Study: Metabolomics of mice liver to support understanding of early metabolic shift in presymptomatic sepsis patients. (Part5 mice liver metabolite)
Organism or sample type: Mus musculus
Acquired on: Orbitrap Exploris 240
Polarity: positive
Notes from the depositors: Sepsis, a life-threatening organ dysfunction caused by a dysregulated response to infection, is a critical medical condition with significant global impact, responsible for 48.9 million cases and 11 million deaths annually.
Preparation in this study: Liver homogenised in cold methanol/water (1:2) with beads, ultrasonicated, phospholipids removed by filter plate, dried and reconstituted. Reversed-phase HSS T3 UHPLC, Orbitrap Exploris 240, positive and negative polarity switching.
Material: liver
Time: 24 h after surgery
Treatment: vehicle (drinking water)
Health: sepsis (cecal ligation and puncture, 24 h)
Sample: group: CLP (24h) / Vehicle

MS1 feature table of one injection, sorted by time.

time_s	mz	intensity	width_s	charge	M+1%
64	70.065	6.3e5	3	-	-
64	134.100	2.1e5	2	-	-
64	117.074	1.8e5	3	-	-
64	247.038	1.4e5	2	-	-
64	138.053	1.3e5	3	-	-
65	298.187	1.3e6	3	1	13
65	169.095	1.2e6	3	-	-
65	193.035	9.4e5	2	-	-
65	191.077	6.0e5	2	-	-
65	90.977	4.0e5	2	-	-
65	84.081	3.3e5	5	-	-
65	148.116	3.2e5	4	-	-
65	129.102	1.6e5	5	-	-
65	131.090	1.2e5	4	-	-
65	185.069	9.2e5	3	-	-
65	158.922	6.8e5	3	-	-
65	84.911	4.9e5	3	-	-
65	352.816	3.3e5	3	-	-
65	120.966	3.2e5	3	-	-
65	156.042	3.1e5	3	-	-
65	142.948	3.1e5	3	-	-
65	164.930	3.0e5	3	-	-
65	268.855	2.4e5	3	-	-
65	86.909	1.7e5	3	-	-
65	318.795	1.1e5	3	-	-
66	114.893	7.0e5	2	-	-
66	298.993	2.7e5	3	-	-
66	283.019	1.4e5	3	-	-
67	142.026	2.9e5	3	-	-
67	234.145	1.7e5	4	-	-
67	204.134	1.6e5	3	-	-
67	261.037	1.2e5	5	-	-
67	161.128	9.7e5	3	-	-
67	213.098	9.4e5	2	-	-
67	170.092	7.3e5	3	-	-
67	243.109	7.3e5	2	-	-
67	270.120	4.0e5	3	-	-
67	191.139	3.7e5	2	-	-
67	243.026	2.6e5	3	-	-
67	261.156	2.5e5	2	-	-
68	127.025	1.3e6	3	-	-
68	88.039	1.1e6	3	-	-
68	376.051	1.1e6	2	-	-
68	539.022	8.1e5	3	-	-
68	189.160	8.0e5	3	-	-
68	133.061	5.9e5	3	-	-
68	275.172	5.0e5	3	-	-
68	116.034	4.1e5	3	-	-
68	128.026	3.9e5	3	-	-
68	126.016	3.8e5	3	-	-
68	127.021	3.6e5	3	-	-
68	429.971	3.6e5	3	-	-
68	74.024	3.0e5	3	-	-
68	95.060	2.9e5	3	-	-
68	231.065	1.7e5	2	-	-
68	83.060	1.6e5	3	-	-
69	501.066	1.2e6	2	-	-
69	206.055	9.0e5	3	-	-
69	125.000	7.5e5	3	-	-
69	196.968	6.4e5	3	-	-
69	262.140	2.9e5	3	-	-
69	193.082	2.5e5	3	-	-
69	197.952	2.4e5	3	-	-
69	349.985	2.2e5	2	-	-
69	309.088	2.1e5	2	-	-
69	204.087	1.8e5	3	-	-
69	98.985	1.8e5	7	-	-
69	331.070	1.4e5	3	-	-
69	347.044	1.3e5	3	-	-
69	185.071	8.6e5	3	-	-
69	216.063	7.1e5	3	-	-
69	283.998	3.3e5	3	-	-
69	198.053	1.6e5	3	-	-
69	363.008	1.4e5	3	-	-
70	189.980	6.9e5	3	-	-
70	327.040	5.6e5	2	-	-
70	175.144	4.6e5	3	-	-
70	290.100	3.9e5	3	-	-
70	92.016	3.7e5	3	-	-
70	248.160	3.3e5	5	-	-
70	172.992	1.5e5	15	-	-
71	170.058	9.5e5	3	-	-
71	163.071	1.6e5	3	-	-
71	194.058	9.8e5	3	-	-
71	326.108	4.7e5	3	-	-
71	290.087	2.4e5	3	-	-
71	148.074	2.2e5	4	-	-
71	308.098	2.0e5	3	-	-
71	179.055	2.0e5	3	-	-
71	115.039	1.5e5	3	-	-
72	101.071	5.6e5	4	-	-
72	185.032	5.4e5	3	-	-
72	560.079	5.3e5	7	1	22
72	169.058	3.3e5	3	-	-
73	296.066	1.3e6	3	1	7
73	178.107	5.5e5	3	-	-
73	203.139	2.3e5	3	-	-
73	247.058	2.2e5	3	-	-
73	332.193	2.0e5	5	-	-
73	280.092	1.1e6	4	-	-
73	157.170	1.1e6	3	-	-
73	257.125	9.5e5	3	-	-
73	284.135	6.7e5	3	-	-
73	132.066	5.5e5	3	-	-
73	204.098	4.4e5	4	-	-
73	176.116	3.8e5	3	-	-
73	158.092	3.6e5	3	-	-
73	177.087	3.5e5	3	-	-
73	76.076	2.5e5	3	-	-
73	305.182	2.4e5	3	-	-
73	221.077	2.2e5	5	-	-
73	247.985	2.1e5	3	-	-
73	349.033	1.9e5	3	-	-
73	187.071	1.9e5	3	-	-
73	358.035	1.8e5	2	-	-
73	157.108	1.6e5	3	-	-
73	191.066	1.5e5	3	-	-
73	187.629	1.2e5	3	-	-
74	276.155	1.3e6	3	1	13
74	261.119	1.1e6	3	-	-
74	153.092	8.8e5	3	-	-
74	162.076	8.8e5	3	-	-
74	97.028	7.2e5	4	-	-
74	407.076	6.4e5	3	-	-
74	294.148	6.0e5	3	-	-
74	116.070	5.3e5	3	-	-
74	216.098	5.1e5	3	-	-
74	382.043	4.7e5	3	-	-
74	154.134	3.9e5	3	-	-
74	124.087	3.8e5	3	-	-
74	415.053	3.6e5	3	1	25
74	355.032	3.3e5	3	-	-
74	69.033	2.9e5	4	-	-
74	244.093	2.8e5	4	-	-
74	109.028	2.8e5	3	-	-
74	135.081	2.1e5	3	-	-
74	295.011	2.0e5	3	-	-
74	405.051	1.5e5	3	-	-
74	294.003	1.4e5	3	-	-
74	106.086	1.3e5	3	-	-
74	86.032	1.3e5	3	-	-
74	91.039	1.3e5	3	-	-
74	140.143	1.2e5	3	-	-
74	81.033	1.1e5	3	-	-
75	207.098	1.1e6	3	-	-
75	217.082	4.6e5	3	-	-
75	250.122	2.7e5	5	-	-
75	162.112	7.8e5	3	-	-
75	175.058	6.3e5	3	-	-
75	335.193	3.8e5	2	-	-
75	285.119	1.9e5	3	-	-
76	249.037	4.5e5	3	-	-
76	289.162	3.7e5	3	-	-
76	90.091	2.9e5	3	-	-
76	99.044	1.9e5	6	-	-
76	153.076	1.7e5	3	-	-
77	203.086	4.1e5	8	-	-
77	205.082	2.0e5	4	-	-
77	132.102	1.6e5	7	-	-
77	310.113	1.5e5	3	-	-
77	158.962	1.4e5	5	-	-
78	176.103	6.1e5	3	-	-
78	159.076	5.3e5	3	-	-
78	237.181	5.1e5	4	-	-
78	156.042	4.3e5	5	-	-
78	140.068	2.8e5	5	-	-
78	179.064	1.2e5	13	-	-
79	166.053	1.1e6	3	-	-
79	233.063	5.2e5	5	-	-
79	363.235	4.1e5	3	-	-
79	210.097	2.5e5	5	-	-
79	228.108	1.4e5	2	-	-
79	74.024	1.4e5	2	-	-
79	175.083	1.1e5	2	-	-
79	168.087	8.9e5	3	-	-
79	189.016	2.6e5	2	-	-
79	262.103	2.5e5	4	-	-
79	146.081	1.9e5	3	-	-
80	150.076	2.9e5	3	-	-
80	144.065	2.9e5	3	-	-
80	133.050	2.3e5	3	-	-
80	250.985	1.3e5	3	-	-
80	259.086	1.2e5	2	-	-
80	132.066	1.1e5	3	-	-
81	117.959	1.3e6	7	-	-
81	184.073	9.2e5	5	-	-
81	465.169	7.6e5	3	-	-
81	177.087	6.2e5	3	-	-
81	138.055	5.7e5	3	-	-
81	168.066	5.4e5	3	-	-
81	147.076	5.3e5	3	-	-
81	201.087	1.6e5	3	-	-
82	170.092	8.2e5	3	-	-
82	276.167	6.6e5	3	-	-
82	159.051	5.3e5	3	-	-
82	69.034	4.9e5	3	-	-
82	116.045	3.8e5	3	-	-
83	115.038	1.2e5	8	-	-
83	111.148	5.3e5	3	-	-
83	168.044	3.6e5	4	-	-
